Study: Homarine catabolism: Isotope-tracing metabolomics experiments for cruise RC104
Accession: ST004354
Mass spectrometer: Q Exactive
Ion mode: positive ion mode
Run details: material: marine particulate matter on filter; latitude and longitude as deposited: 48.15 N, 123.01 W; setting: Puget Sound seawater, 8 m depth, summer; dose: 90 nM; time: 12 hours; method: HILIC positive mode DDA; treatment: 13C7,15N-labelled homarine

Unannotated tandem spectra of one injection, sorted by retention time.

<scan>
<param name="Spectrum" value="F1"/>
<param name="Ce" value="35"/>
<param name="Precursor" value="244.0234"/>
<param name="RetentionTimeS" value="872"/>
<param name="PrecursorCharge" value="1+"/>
<mass_to_charge>82.014 100.025 118.035 179.981 197.992 202.997 221.008</mass_to_charge>
<y>1224 3965 1381 4731 10000 1566 1869</y>
</scan>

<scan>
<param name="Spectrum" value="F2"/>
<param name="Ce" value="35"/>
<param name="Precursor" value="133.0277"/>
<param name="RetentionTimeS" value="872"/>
<mass_to_charge>51.903 52.738 57.671 64.974 73.267 74.801 102.536 109.870</mass_to_charge>
<y>7090 7437 8545 8906 7964 7837 10000 8608</y>
</scan>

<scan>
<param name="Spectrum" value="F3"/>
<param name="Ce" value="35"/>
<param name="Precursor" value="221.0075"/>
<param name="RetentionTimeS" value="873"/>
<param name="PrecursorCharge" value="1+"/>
<mass_to_charge>82.014 100.025 118.035 136.046 174.939 179.981 192.949 197.992 202.997 215.965 216.002 221.008</mass_to_charge>
<y>816 3572 4460 2886 1089 4304 1722 10000 912 418 3926 991</y>
</scan>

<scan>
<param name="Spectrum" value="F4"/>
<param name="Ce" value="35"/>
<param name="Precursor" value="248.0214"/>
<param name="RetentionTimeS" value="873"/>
<mass_to_charge>69.998 108.079 133.028 140.891 158.902 169.161 224.756 233.095 241.934</mass_to_charge>
<y>1489 1458 10000 1533 1562 1650 3252 1697 1799</y>
</scan>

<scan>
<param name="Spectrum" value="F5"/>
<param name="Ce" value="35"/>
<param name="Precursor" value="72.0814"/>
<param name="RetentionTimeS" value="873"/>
<mass_to_charge>55.055 57.058 72.081</mass_to_charge>
<y>1247 349 10000</y>
</scan>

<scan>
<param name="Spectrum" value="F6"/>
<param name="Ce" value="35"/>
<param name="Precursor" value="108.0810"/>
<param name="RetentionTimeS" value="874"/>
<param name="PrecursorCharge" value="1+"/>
<mass_to_charge>59.042 61.900 67.078 100.116 108.081</mass_to_charge>
<y>164 155 164 161 10000</y>
</scan>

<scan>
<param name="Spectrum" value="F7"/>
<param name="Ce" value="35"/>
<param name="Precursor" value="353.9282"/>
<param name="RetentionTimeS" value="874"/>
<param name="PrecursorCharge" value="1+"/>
<mass_to_charge>50.917 70.079 73.029 73.038 73.107 94.007 103.979 214.212 301.974 311.886 312.971 321.129</mass_to_charge>
<y>6611 6216 6445 6060 7144 5688 6304 6963 10000 6914 7178 6416</y>
</scan>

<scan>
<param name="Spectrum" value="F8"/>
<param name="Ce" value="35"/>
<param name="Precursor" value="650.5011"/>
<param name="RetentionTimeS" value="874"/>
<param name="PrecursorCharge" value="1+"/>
<mass_to_charge>63.060 126.934 130.852 133.028 229.212 230.995 248.022 271.149 363.015 378.726 378.987 478.009 593.001</mass_to_charge>
<y>468 540 523 10000 503 1593 7529 578 2605 614 595 2058 609</y>
</scan>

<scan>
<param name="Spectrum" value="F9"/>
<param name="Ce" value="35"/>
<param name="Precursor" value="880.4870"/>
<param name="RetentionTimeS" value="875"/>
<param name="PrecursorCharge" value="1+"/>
<mass_to_charge>62.954 70.085 133.028 230.995 248.021 345.990 363.016 429.652 452.703 458.788 465.139 466.188 478.010 515.291 593.003 707.998</mass_to_charge>
<y>490 473 8081 3201 10000 427 2595 481 496 485 478 430 1511 467 1830 1953</y>
</scan>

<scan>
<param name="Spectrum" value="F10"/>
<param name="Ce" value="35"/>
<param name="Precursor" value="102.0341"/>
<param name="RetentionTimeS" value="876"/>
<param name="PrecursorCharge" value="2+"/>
<mass_to_charge>51.075 56.966 58.066 58.505 58.650 59.061 60.958 65.854 66.711 67.511 69.615 69.624 70.013 71.101 72.081 72.623 72.638 74.061 74.097 76.516 78.553 79.018 79.520 86.643 88.024 90.526 93.328 99.532 204.339</mass_to_charge>
<y>507 7989 1302 662 587 651 6556 473 467 2837 471 450 569 470 514 755 480 2165 4100 2925 496 10000 623 458 7040 1636 483 659 517</y>
</scan>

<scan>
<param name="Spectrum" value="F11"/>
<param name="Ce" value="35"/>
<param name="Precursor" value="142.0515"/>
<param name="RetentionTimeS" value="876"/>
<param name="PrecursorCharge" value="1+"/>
<mass_to_charge>56.010 68.971 96.053 96.091 138.095</mass_to_charge>
<y>5020 5405 10000 5171 5498</y>
</scan>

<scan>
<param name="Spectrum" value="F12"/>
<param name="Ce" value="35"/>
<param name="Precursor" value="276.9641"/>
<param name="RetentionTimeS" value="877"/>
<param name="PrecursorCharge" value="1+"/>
<mass_to_charge>100.025 118.035 155.981 173.992 178.130 178.997 179.981 197.008 197.992 235.188</mass_to_charge>
<y>1221 753 967 1323 469 2354 4819 3557 10000 3508</y>
</scan>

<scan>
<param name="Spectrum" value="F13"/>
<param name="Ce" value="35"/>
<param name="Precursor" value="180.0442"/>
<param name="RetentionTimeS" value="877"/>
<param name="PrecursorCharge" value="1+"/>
<mass_to_charge>56.966 82.014 97.992 100.025 116.002 118.035 119.036 123.041 134.013 136.045 141.051 152.023 157.029 174.938 174.976</mass_to_charge>
<y>3579 898 954 10000 2839 8320 435 926 5381 722 513 1412 724 740 899</y>
</scan>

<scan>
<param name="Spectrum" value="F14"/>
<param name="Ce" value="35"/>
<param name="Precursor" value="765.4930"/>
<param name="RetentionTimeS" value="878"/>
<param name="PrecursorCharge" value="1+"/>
<mass_to_charge>133.028 230.995 248.021 363.015 478.010 593.003</mass_to_charge>
<y>10000 2457 7822 2693 1669 1683</y>
</scan>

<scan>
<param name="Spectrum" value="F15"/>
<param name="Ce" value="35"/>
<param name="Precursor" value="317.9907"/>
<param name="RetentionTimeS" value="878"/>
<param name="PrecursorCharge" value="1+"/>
<mass_to_charge>69.977 76.988 178.997 179.981 197.008 197.992 248.044 254.034 270.065 272.044 288.075 290.090 295.096 301.978 308.804 313.107</mass_to_charge>
<y>1031 1110 3157 2159 1594 3855 3616 2332 1486 2020 1625 7051 8257 2311 1024 10000</y>
</scan>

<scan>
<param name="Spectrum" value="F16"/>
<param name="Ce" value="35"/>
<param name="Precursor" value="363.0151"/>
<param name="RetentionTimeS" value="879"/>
<mass_to_charge>66.991 133.028 230.994 247.124 344.722 356.360</mass_to_charge>
<y>406 10000 422 453 441 404</y>
</scan>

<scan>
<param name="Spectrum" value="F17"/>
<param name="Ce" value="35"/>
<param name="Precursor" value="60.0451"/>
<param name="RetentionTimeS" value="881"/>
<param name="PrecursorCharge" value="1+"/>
<mass_to_charge>60.045 60.058 60.064</mass_to_charge>
<y>10000 3162 9492</y>
</scan>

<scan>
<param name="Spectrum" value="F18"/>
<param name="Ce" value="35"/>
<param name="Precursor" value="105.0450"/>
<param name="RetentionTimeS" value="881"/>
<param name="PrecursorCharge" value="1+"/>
<mass_to_charge>53.225 53.636 55.300 66.777 66.809 88.780 95.519</mass_to_charge>
<y>9392 9705 8444 10000 9945 9351 9305</y>
</scan>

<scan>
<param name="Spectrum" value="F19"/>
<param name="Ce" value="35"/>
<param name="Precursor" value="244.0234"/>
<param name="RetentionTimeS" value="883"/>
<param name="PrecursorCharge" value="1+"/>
<mass_to_charge>82.014 100.025 118.035 179.981 197.992 202.997 221.008</mass_to_charge>
<y>1382 3811 1329 4478 10000 1201 1656</y>
</scan>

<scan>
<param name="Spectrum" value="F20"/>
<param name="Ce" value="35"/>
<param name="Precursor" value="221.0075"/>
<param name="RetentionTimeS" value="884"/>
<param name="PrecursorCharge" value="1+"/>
<mass_to_charge>82.014 100.025 118.035 136.046 174.939 179.981 192.949 197.992 202.997 215.965 216.002 221.008</mass_to_charge>
<y>641 3899 4841 2693 1135 4146 2030 10000 964 477 4500 1076</y>
</scan>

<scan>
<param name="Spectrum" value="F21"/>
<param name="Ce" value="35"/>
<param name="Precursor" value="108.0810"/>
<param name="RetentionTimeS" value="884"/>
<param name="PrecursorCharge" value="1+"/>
<mass_to_charge>50.991 68.922 108.081</mass_to_charge>
<y>170 146 10000</y>
</scan>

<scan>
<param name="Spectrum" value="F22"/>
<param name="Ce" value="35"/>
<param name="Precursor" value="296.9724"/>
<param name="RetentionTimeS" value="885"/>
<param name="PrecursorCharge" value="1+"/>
<mass_to_charge>60.045 66.933 75.996 217.999 272.006</mass_to_charge>
<y>10000 3711 3823 8813 4353</y>
</scan>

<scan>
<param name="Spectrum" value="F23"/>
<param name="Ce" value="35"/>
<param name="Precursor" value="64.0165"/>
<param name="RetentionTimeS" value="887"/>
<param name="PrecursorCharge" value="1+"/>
<mass_to_charge>54.941 55.352 55.887 56.596 62.078</mass_to_charge>
<y>9116 9004 8086 8555 10000</y>
</scan>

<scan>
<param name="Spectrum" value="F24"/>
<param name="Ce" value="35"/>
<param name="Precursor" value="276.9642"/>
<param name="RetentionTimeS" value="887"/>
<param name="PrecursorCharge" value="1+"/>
<mass_to_charge>57.071 82.015 100.025 118.035 155.981 162.100 173.992 178.131 178.997 179.981 197.008 197.992 220.024 221.008 221.138 230.933 234.195 235.169 235.189</mass_to_charge>
<y>815 490 1403 656 730 505 2678 759 2382 4746 3196 10000 616 559 551 613 1057 789 6265</y>
</scan>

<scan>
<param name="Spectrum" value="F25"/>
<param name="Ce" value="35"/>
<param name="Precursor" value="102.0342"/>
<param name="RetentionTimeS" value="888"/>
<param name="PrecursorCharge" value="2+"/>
<mass_to_charge>50.287 51.037 56.966 58.066 59.061 60.958 61.541 67.511 70.013 72.081 72.435 72.470 72.487 74.061 74.097 75.648 76.516 79.019 81.775 88.024 90.526 97.008 99.531 103.556 112.221 133.696 139.984 147.546 150.764 185.065</mass_to_charge>
<y>465 463 6729 1075 826 10000 458 2857 1131 775 708 527 633 2679 3162 646 1700 9672 554 7163 1109 700 1296 540 505 598 550 530 664 581</y>
</scan>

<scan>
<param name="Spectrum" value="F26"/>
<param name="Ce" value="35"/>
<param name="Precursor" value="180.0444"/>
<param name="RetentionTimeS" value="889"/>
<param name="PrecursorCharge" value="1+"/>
<mass_to_charge>56.966 82.014 97.992 100.025 116.002 118.035 123.041 134.013 134.999 136.046 141.051 152.023 153.010 157.029 174.939 174.976</mass_to_charge>
<y>4067 867 1405 10000 3801 7314 596 7036 524 556 518 1628 421 895 482 1010</y>
</scan>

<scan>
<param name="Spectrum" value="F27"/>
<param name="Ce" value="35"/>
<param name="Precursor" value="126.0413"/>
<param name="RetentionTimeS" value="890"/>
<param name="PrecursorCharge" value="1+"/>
<mass_to_charge>84.960 85.051 101.025 102.022 103.026 119.036 120.033 121.015 121.036</mass_to_charge>
<y>1982 1937 9571 9875 8818 8396 8733 10000 5521</y>
</scan>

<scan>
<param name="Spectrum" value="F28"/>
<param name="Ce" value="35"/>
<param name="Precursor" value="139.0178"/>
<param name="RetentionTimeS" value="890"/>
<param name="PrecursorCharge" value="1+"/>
<mass_to_charge>56.966 76.911 97.992 98.097 116.002 134.012</mass_to_charge>
<y>10000 853 1284 1017 1475 1158</y>
</scan>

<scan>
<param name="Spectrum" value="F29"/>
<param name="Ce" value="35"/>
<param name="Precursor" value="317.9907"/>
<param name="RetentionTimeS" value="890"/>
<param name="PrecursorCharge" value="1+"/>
<mass_to_charge>179.981 197.991 219.017 230.033 248.044 248.916 254.033 268.049 270.064 272.044 272.080 286.061 288.075 290.090 295.096 313.107</mass_to_charge>
<y>749 702 979 1584 4414 406 2336 964 2036 1216 1345 477 1206 6841 6611 10000</y>
</scan>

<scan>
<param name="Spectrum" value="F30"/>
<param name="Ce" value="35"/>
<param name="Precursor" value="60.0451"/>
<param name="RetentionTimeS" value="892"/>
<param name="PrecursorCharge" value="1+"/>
<mass_to_charge>60.045 60.058 60.064</mass_to_charge>
<y>10000 3203 9644</y>
</scan>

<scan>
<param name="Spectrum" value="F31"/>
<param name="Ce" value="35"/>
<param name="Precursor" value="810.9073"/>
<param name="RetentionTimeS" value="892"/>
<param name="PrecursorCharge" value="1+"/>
<mass_to_charge>192.811 252.964 253.949 270.975 271.958 350.932 368.943 391.958 448.900 465.926 580.921</mass_to_charge>
<y>427 4014 614 2964 555 3521 3550 704 481 10000 539</y>
</scan>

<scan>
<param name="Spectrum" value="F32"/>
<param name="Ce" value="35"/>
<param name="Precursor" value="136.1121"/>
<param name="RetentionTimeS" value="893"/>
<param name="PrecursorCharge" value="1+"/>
<mass_to_charge>121.089 136.112</mass_to_charge>
<y>181 10000</y>
</scan>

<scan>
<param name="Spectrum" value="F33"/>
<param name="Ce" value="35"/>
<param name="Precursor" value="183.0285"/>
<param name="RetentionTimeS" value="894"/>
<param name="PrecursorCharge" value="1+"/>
<mass_to_charge>110.072 135.992 136.000 136.996 154.010 155.007 160.012 166.134 178.023</mass_to_charge>
<y>2155 658 415 8604 619 10000 3281 1094 5430</y>
</scan>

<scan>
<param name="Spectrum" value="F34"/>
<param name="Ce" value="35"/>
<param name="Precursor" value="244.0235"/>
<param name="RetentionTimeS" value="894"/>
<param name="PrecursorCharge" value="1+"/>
<mass_to_charge>82.014 100.025 118.035 179.981 197.992 202.997 221.008</mass_to_charge>
<y>1094 3943 1604 4441 10000 1494 1862</y>
</scan>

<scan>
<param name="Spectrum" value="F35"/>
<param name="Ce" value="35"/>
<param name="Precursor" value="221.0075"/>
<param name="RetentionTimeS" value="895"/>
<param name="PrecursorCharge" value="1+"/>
<mass_to_charge>82.014 100.025 118.035 136.046 162.099 174.939 179.981 192.949 197.992 202.997 215.965 216.002 221.008</mass_to_charge>
<y>501 3684 3997 2448 545 1121 4487 1807 10000 1085 522 3010 1482</y>
</scan>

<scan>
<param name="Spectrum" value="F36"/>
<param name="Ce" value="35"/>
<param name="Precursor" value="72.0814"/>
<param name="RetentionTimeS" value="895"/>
<mass_to_charge>55.055 57.058 72.081</mass_to_charge>
<y>1176 388 10000</y>
</scan>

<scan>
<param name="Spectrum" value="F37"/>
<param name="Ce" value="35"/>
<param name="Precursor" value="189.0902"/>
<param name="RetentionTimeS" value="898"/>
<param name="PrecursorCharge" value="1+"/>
<mass_to_charge>62.033 62.065 76.098 78.002 115.988 143.030</mass_to_charge>
<y>8620 9016 10000 9038 8635 8971</y>
</scan>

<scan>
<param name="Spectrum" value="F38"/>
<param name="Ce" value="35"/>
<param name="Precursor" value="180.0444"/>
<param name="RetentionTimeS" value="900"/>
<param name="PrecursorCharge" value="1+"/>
<mass_to_charge>56.966 97.992 100.025 116.002 118.035 134.013 134.999 139.018 152.023 153.009 157.028 176.025</mass_to_charge>
<y>5674 2014 3406 4922 2864 10000 855 685 2637 981 1404 412</y>
</scan>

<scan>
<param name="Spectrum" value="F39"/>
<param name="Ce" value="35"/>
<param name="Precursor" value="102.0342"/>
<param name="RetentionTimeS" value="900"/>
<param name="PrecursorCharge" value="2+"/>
<mass_to_charge>56.966 58.066 58.505 59.061 60.958 67.511 69.612 70.013 72.437 74.061 74.095 74.097 76.516 79.019 88.024 90.526 97.008 99.532 117.065 123.668</mass_to_charge>
<y>4467 981 447 694 10000 1866 424 649 408 2296 462 2970 945 6729 4153 1085 685 791 419 450</y>
</scan>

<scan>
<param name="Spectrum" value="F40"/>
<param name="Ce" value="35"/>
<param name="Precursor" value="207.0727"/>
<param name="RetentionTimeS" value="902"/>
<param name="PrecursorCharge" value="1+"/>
<mass_to_charge>81.894 91.070 100.025 102.022 104.056 118.035 120.014 120.033 143.030 161.041 166.046 183.974 184.012 201.985 202.023</mass_to_charge>
<y>1633 1726 4824 6255 1962 3799 2717 3721 10000 4133 2177 3992 2157 6016 2917</y>
</scan>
